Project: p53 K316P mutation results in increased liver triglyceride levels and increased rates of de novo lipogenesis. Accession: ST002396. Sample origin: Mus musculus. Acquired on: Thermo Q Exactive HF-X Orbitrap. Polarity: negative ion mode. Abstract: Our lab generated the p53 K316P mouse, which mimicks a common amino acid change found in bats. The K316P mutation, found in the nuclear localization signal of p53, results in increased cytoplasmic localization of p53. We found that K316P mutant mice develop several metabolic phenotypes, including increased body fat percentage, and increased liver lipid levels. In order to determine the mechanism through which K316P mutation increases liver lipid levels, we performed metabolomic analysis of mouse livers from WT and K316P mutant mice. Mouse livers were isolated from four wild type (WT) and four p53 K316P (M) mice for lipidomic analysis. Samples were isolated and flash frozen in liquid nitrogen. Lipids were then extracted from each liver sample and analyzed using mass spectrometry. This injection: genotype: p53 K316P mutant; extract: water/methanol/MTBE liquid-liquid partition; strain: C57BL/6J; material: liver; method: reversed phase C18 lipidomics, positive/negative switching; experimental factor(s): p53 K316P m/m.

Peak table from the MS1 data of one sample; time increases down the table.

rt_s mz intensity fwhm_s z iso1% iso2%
891 495.046 8.6e4 12 - - -
891 401.022 7.9e4 11 - - -
891 467.033 7.0e4 12 - - -
891 388.985 7.0e4 7 - - -
892 1065.932 5.1e5 5 1 70 -
892 1393.225 2.5e5 5 - - -
892 279.164 1.5e5 12 - - -
892 458.989 1.5e5 58 - - -
892 1472.966 1.5e5 16 - - -
892 331.022 1.4e5 39 - - -
892 794.572 1.3e5 15 - - -
892 375.007 1.3e5 47 - - -
892 533.005 1.2e5 14 - - -
892 856.604 1.0e5 10 - - -
892 310.994 1.0e5 29 - - -
892 680.034 9.4e4 16 - - -
894 958.883 6.7e5 7 1 67 25
894 1469.947 2.1e5 32 - - -
894 1051.078 1.7e5 9 - - -
894 1425.976 1.6e5 11 - - -
894 374.988 1.4e5 75 - - -
894 1818.191 1.3e5 11 - - -
894 433.011 1.3e5 113 - - -
894 912.118 9.9e4 14 - - -
894 317.004 9.4e4 10 - - -
894 301.009 7.1e4 12 - - -
895 1084.987 1.9e5 5 - - -
895 835.534 1.3e5 10 - - -
895 283.265 1.2e5 64 - - -
895 338.988 1.2e5 28 - - -
895 357.016 9.4e4 30 - - -
895 481.030 8.9e4 8 - - -
895 479.034 8.4e4 16 - - -
895 344.979 8.2e4 12 - - -
896 441.253 3.0e5 33 - - -
896 1185.834 1.4e5 94 - - -
896 481.011 1.2e5 34 - - -
896 366.982 1.1e5 27 - - -
896 482.989 9.9e4 11 - - -
898 898.607 2.2e5 39 - - -
898 381.017 1.5e5 16 - - -
898 303.007 1.5e5 14 - - -
898 1198.818 1.3e5 19 - - -
898 1474.979 1.3e5 18 - - -
898 302.987 1.3e5 46 - - -
898 471.008 1.3e5 22 - - -
898 509.004 1.2e5 24 - - -
898 514.995 1.2e5 7 - - -
898 361.010 1.2e5 45 - - -
898 255.233 1.1e5 13 - - -
898 689.721 1.0e5 8 - - -
898 661.688 9.9e4 12 - - -
898 1165.989 9.7e4 11 - - -
898 436.986 9.7e4 12 - - -
898 407.013 9.4e4 10 - - -
899 298.994 1.6e5 101 - - -
899 268.986 1.4e5 31 - - -
899 475.001 1.2e5 28 - - -
899 337.030 1.1e5 12 - - -
899 372.991 1.1e5 83 - - -
899 412.985 1.0e5 11 - - -
899 549.018 9.5e4 8 - - -
899 469.284 8.3e4 20 - - -
900 355.020 1.4e5 77 - - -
900 864.549 1.3e5 13 - - -
900 519.007 1.2e5 9 - - -
900 282.981 1.2e5 62 - - -
900 337.009 1.0e5 15 - - -
900 399.026 9.9e4 28 - - -
902 1799.115 6.4e5 8 1 96 51
902 242.176 4.6e5 11 - - -
902 898.106 4.1e5 33 - - -
902 888.598 4.1e5 51 - - -
902 845.074 1.9e5 173 - - -
902 599.015 1.3e5 9 - - -
902 489.017 1.3e5 25 - - -
902 398.988 1.3e5 87 - - -
902 457.011 1.3e5 76 - - -
902 360.991 1.2e5 45 - - -
902 340.984 1.2e5 38 - - -
902 272.997 1.1e5 18 - - -
902 232.984 1.0e5 12 - - -
902 404.998 1.0e5 13 - - -
902 313.239 9.0e4 11 - - -
903 547.021 1.3e5 5 - - -
903 316.948 1.3e5 28 - - -
903 459.008 1.2e5 14 - - -
903 743.544 1.2e5 20 - - -
903 409.311 1.1e5 8 - - -
903 419.013 1.1e5 55 - - -
903 471.026 9.9e4 20 - - -
903 377.004 9.8e4 24 - - -
903 466.995 9.4e4 22 - - -
904 863.548 4.5e5 12 - - -
904 236.996 2.1e5 11 - - -
904 619.641 1.6e5 20 - - -
904 1566.964 1.4e5 53 - - -
904 248.996 1.4e5 30 - - -
904 421.011 1.3e5 35 - - -
904 427.001 1.2e5 73 - - -
904 347.013 1.2e5 78 - - -
904 346.994 1.2e5 81 - - -
904 218.728 1.2e5 39 - - -
904 351.007 1.2e5 20 - - -
904 501.017 1.1e5 11 - - -
904 383.014 1.1e5 56 - - -
904 496.100 1.1e5 24 - - -
904 279.006 8.9e4 12 - - -
904 387.007 8.8e4 12 - - -
906 377.086 1.7e5 73 - - -
906 314.987 1.5e5 154 - - -
906 420.992 1.3e5 103 - - -
906 247.000 1.3e5 60 - - -
906 630.043 1.3e5 18 - - -
906 565.049 1.2e5 9 - - -
906 513.036 1.1e5 13 - - -
906 345.016 7.9e4 17 - - -
907 1555.159 2.0e5 8 - - -
907 1471.960 1.8e5 45 - - -
907 505.011 1.7e5 81 - - -
907 555.008 1.3e5 24 - - -
907 512.998 1.3e5 37 - - -
907 419.033 1.2e5 20 - - -
907 334.994 1.1e5 31 - - -
907 489.037 9.3e4 6 - - -
908 302.206 2.0e5 24 - - -
908 669.053 1.2e5 33 - - -
909 333.136 1.9e5 75 - - -
909 1474.980 1.2e5 9 - - -
909 468.992 1.2e5 28 - - -
909 317.003 1.1e5 12 - - -
909 367.001 1.1e5 32 - - -
909 492.992 1.1e5 17 - - -
909 429.017 9.5e4 12 - - -
909 244.984 8.0e4 6 - - -
911 1113.017 2.2e5 6 1 82 -
911 451.039 1.3e5 31 - - -
911 284.997 1.1e5 14 - - -
911 547.001 1.1e5 13 - - -
911 378.157 1.1e5 13 - - -
911 471.007 1.0e5 9 - - -
912 960.899 6.1e5 7 1 67 -
912 633.657 2.0e5 49 - - -
912 843.065 1.8e5 76 - - -
912 278.987 1.6e5 45 - - -
912 862.522 1.2e5 17 - - -
912 312.920 1.1e5 7 - - -
912 448.986 1.0e5 9 - - -
912 428.997 9.4e4 20 - - -
912 394.977 8.6e4 10 - - -
914 862.593 4.9e5 12 1 38 -
914 350.126 2.0e5 71 - - -
914 855.597 1.5e5 7 - - -
914 454.037 1.4e5 55 - - -
914 480.991 1.2e5 7 - - -
914 669.456 9.3e4 7 - - -
915 1265.982 1.7e5 113 - - -
915 647.673 1.7e5 28 - - -
915 379.001 1.6e5 33 - - -
915 387.122 1.3e5 44 - - -
915 463.001 1.3e5 62 - - -
915 485.005 1.3e5 23 - - -
915 449.005 1.1e5 13 - - -
916 1779.204 1.8e5 27 - - -
916 601.031 1.3e5 16 - - -
916 392.979 7.6e4 8 - - -
916 401.042 7.5e4 17 - - -
918 248.961 2.2e5 52 - - -
918 439.001 1.3e5 42 - - -
918 416.998 1.2e5 38 - - -
918 417.016 1.1e5 91 - - -
918 355.001 1.1e5 8 - - -
918 400.986 1.0e5 28 - - -
918 327.180 8.8e4 9 - - -
919 445.011 1.5e5 107 - - -
919 318.982 1.4e5 92 - - -
919 565.050 9.9e4 9 - - -
919 427.001 9.7e4 17 - - -
919 446.989 9.2e4 16 - - -
920 1818.192 2.1e5 21 - - -
920 864.544 1.8e5 26 - - -
920 490.995 1.6e5 103 - - -
920 507.008 1.4e5 13 - - -
920 1198.819 1.3e5 37 - - -
920 280.984 1.2e5 6 - - -
920 537.017 1.2e5 10 - - -
920 291.007 1.2e5 98 - - -
920 397.012 8.1e4 8 - - -
921 1456.212 1.7e5 6 - - -
921 387.026 1.5e5 96 - - -
921 305.003 1.4e5 13 - - -
921 394.995 1.3e5 23 - - -
921 861.601 1.2e5 18 - - -
921 250.995 1.2e5 98 - - -
921 508.986 1.2e5 10 - - -
921 514.995 1.1e5 14 - - -
921 572.998 1.0e5 21 - - -
923 310.178 1.6e5 49 - - -
923 426.982 1.4e5 13 - - -
923 317.003 1.3e5 8 - - -
923 529.306 1.3e5 23 - - -
923 569.024 1.2e5 13 - - -
923 467.014 1.2e5 17 - - -
923 240.990 1.0e5 9 - - -
923 351.008 9.9e4 13 - - -
923 342.981 9.5e4 12 - - -
923 272.996 8.7e4 13 - - -
924 1469.944 1.5e5 8 - - -
924 282.982 1.4e5 20 - - -
924 493.011 1.2e5 13 - - -
924 1566.959 1.1e5 5 - - -
924 276.991 9.1e4 14 - - -
925 319.000 1.2e5 30 - - -
925 355.020 9.6e4 17 - - -
926 389.005 1.7e5 65 - - -
926 545.005 1.3e5 26 - - -
926 347.013 1.2e5 9 - - -
926 1217.833 1.1e5 10 - - -
926 378.982 9.6e4 18 - - -
926 310.994 8.4e4 9 - - -
928 218.735 2.4e5 32 - - -
928 300.991 1.7e5 112 - - -
928 1475.994 1.4e5 14 - - -
928 328.984 1.3e5 95 - - -
928 404.998 1.1e5 16 - - -
928 680.034 1.1e5 14 - - -
928 386.989 1.1e5 21 - - -
928 665.043 1.0e5 9 - - -
929 325.185 1.3e6 171 - - -
929 742.540 3.7e5 121 1 68 -
929 647.673 2.0e5 31 - - -
929 1622.212 1.7e5 9 1 135 -
929 475.020 1.3e5 9 - - -
929 348.991 1.2e5 48 - - -
929 1857.694 1.2e5 11 - - -
929 501.036 1.2e5 33 - - -
930 452.998 1.7e5 40 - - -
930 365.004 1.5e5 35 - - -
930 1825.243 9.6e4 15 - - -
930 531.027 9.0e4 9 - - -
932 309.175 7.7e5 155 - - -
932 675.704 2.8e5 15 1 51 -
932 419.033 1.3e5 16 - - -
932 672.471 1.2e5 38 - - -
932 1228.831 1.2e5 16 - - -
932 1718.546 1.1e5 5 - - -
932 220.984 1.1e5 14 - - -
932 387.007 1.0e5 19 - - -
933 661.688 2.4e5 46 1 60 -
933 1778.201 1.8e5 37 - - -
933 903.113 1.8e5 8 - - -
933 338.988 1.3e5 16 - - -
933 555.007 1.2e5 16 - - -
933 340.984 1.1e5 8 - - -
933 231.931 9.1e4 12 - - -
935 889.602 2.5e5 11 - - -
935 458.989 1.2e5 15 - - -
935 343.000 1.2e5 26 - - -
935 292.984 1.2e5 20 - - -
935 374.989 9.8e4 23 - - -
935 714.510 8.9e4 11 - - -
936 1717.540 2.2e5 16 - - -
936 469.011 1.1e5 18 - - -
936 257.004 9.9e4 19 - - -
936 497.005 9.3e4 16 - - -
936 697.484 8.8e4 9 - - -
936 360.991 8.6e4 7 - - -
936 651.056 8.3e4 10 - - -
937 802.563 1.0e6 59 1 44 -
937 826.562 9.7e5 5 1 42 -
937 830.594 8.4e5 14 1 38 21
937 762.509 6.3e5 9 1 45 -
937 854.594 6.3e5 16 1 60 -
937 850.563 6.1e5 7 1 69 -
937 804.577 5.7e5 5 - - -
937 862.620 4.9e5 7 1 33 -
937 828.577 4.8e5 5 - - -
937 790.541 3.5e5 37 - - -
937 744.556 2.9e5 10 - - -
937 885.551 2.9e5 121 1 48 -
937 770.572 2.4e5 74 - - -
937 302.206 2.4e5 9 - - -
937 768.552 2.3e5 65 - - -
937 831.661 2.0e5 18 - - -
937 1075.074 1.8e5 42 - - -
937 302.222 1.8e5 14 - - -
937 690.722 1.5e5 46 - - -
937 861.620 1.3e5 19 - - -
937 362.989 1.0e5 21 - - -
937 449.023 1.0e5 11 - - -
937 500.999 9.4e4 18 - - -
939 305.003 1.1e5 26 - - -
939 361.167 8.9e4 8 - - -
940 312.172 3.1e5 50 - - -
940 581.527 1.8e5 57 - - -
940 327.006 1.2e5 29 - - -
940 290.987 1.1e5 25 - - -
940 471.008 1.1e5 28 - - -
940 569.024 9.7e4 20 - - -
940 475.001 9.7e4 14 - - -
940 403.001 9.5e4 15 - - -
941 415.001 1.4e5 56 - - -
941 323.013 1.3e5 12 - - -
941 437.023 1.2e5 18 - - -
941 418.995 1.1e5 22 - - -
941 320.997 1.0e5 20 - - -
941 328.984 9.5e4 11 - - -
943 669.052 1.5e5 11 - - -
943 451.020 1.3e5 10 - - -
943 322.993 1.1e5 19 - - -
943 445.010 9.4e4 10 - - -
944 1523.270 3.5e5 8 1 99 -
944 408.992 1.4e5 50 - - -
944 451.002 1.3e5 10 - - -
944 404.998 1.2e5 12 - - -
944 537.017 1.2e5 22 - - -
944 609.559 1.2e5 31 - - -
944 250.995 1.1e5 16 - - -
944 280.985 1.0e5 26 - - -
944 499.002 8.0e4 11 - - -
945 1818.194 1.7e5 19 - - -
945 732.769 1.6e5 69 - - -
945 395.013 1.3e5 11 - - -
945 355.000 1.3e5 16 - - -
945 310.994 8.6e4 7 - - -
945 398.988 8.3e4 5 - - -
947 689.720 2.5e5 42 - - -
947 791.544 1.8e5 22 - - -
947 323.190 1.1e5 22 - - -
947 377.004 1.0e5 26 - - -
947 379.001 1.0e5 18 - - -
948 483.008 1.7e5 26 - - -
948 367.019 1.3e5 34 - - -
948 862.523 1.3e5 8 - - -
948 1666.961 1.1e5 18 - - -
948 271.228 1.1e5 11 - - -
948 425.004 9.4e4 23 - - -
948 417.017 9.4e4 11 - - -
949 834.530 2.9e5 142 - - -
949 495.008 9.9e4 12 - - -
951 1622.289 6.5e5 11 1 119 60
951 746.786 1.8e5 72 - - -
951 259.018 1.4e5 30 - - -
952 886.943 1.4e5 10 - - -
952 998.065 1.4e5 11 - - -
952 396.991 1.3e5 17 - - -
952 361.010 1.1e5 12 - - -
952 380.997 9.9e4 26 - - -
952 338.989 8.2e4 18 - - -
952 355.019 7.6e4 16 - - -
954 703.734 3.7e5 32 - - -
954 290.987 1.4e5 12 - - -
954 1202.841 9.9e4 11 - - -
954 421.011 9.1e4 23 - - -
955 718.754 1.6e5 63 - - -
955 307.000 1.3e5 37 - - -
955 499.021 1.1e5 29 - - -
955 722.669 9.8e4 17 - - -
955 360.991 9.4e4 19 - - -
956 863.539 4.7e5 11 1 40 -
956 312.919 2.1e5 127 - - -
956 501.018 1.2e5 18 - - -
958 311.169 1.1e6 174 - - -
958 1190.062 3.4e5 7 1 80 44
958 1719.554 2.3e5 30 - - -
958 738.509 1.9e5 72 - - -
958 927.989 1.5e5 19 - - -
958 863.620 1.4e5 11 - - -
958 964.636 1.3e5 10 - - -
959 898.607 2.5e5 51 - - -
959 336.991 1.4e5 10 - - -
959 805.580 1.3e5 39 - - -
959 313.048 1.2e5 25 - - -
959 461.005 1.0e5 25 - - -
959 648.048 8.9e4 11 - - -
960 341.004 1.6e5 53 - - -
960 885.942 1.5e5 42 - - -
960 708.652 1.4e5 51 - - -
960 465.305 1.3e5 37 - - -
960 463.002 1.3e5 10 - - -
960 295.001 8.8e4 10 - - -
960 319.000 7.1e4 19 - - -
962 537.018 1.4e5 8 - - -
962 351.007 1.2e5 15 - - -
962 334.994 1.1e5 14 - - -
962 551.034 1.0e5 15 - - -
963 304.984 2.1e5 58 - - -
963 871.924 1.9e5 16 - - -
963 1824.240 1.6e5 11 - - -
963 512.998 1.2e5 15 - - -
963 468.992 1.0e5 15 - - -
965 862.611 5.2e5 21 1 45 -
965 432.992 1.6e5 14 - - -
965 1423.958 1.1e5 11 - - -
965 852.573 1.0e5 12 - - -
965 469.029 9.9e4 12 - - -
966 903.117 2.1e5 27 - - -
966 699.499 1.5e5 11 - - -
966 1779.203 1.5e5 49 - - -
966 861.613 1.2e5 21 - - -
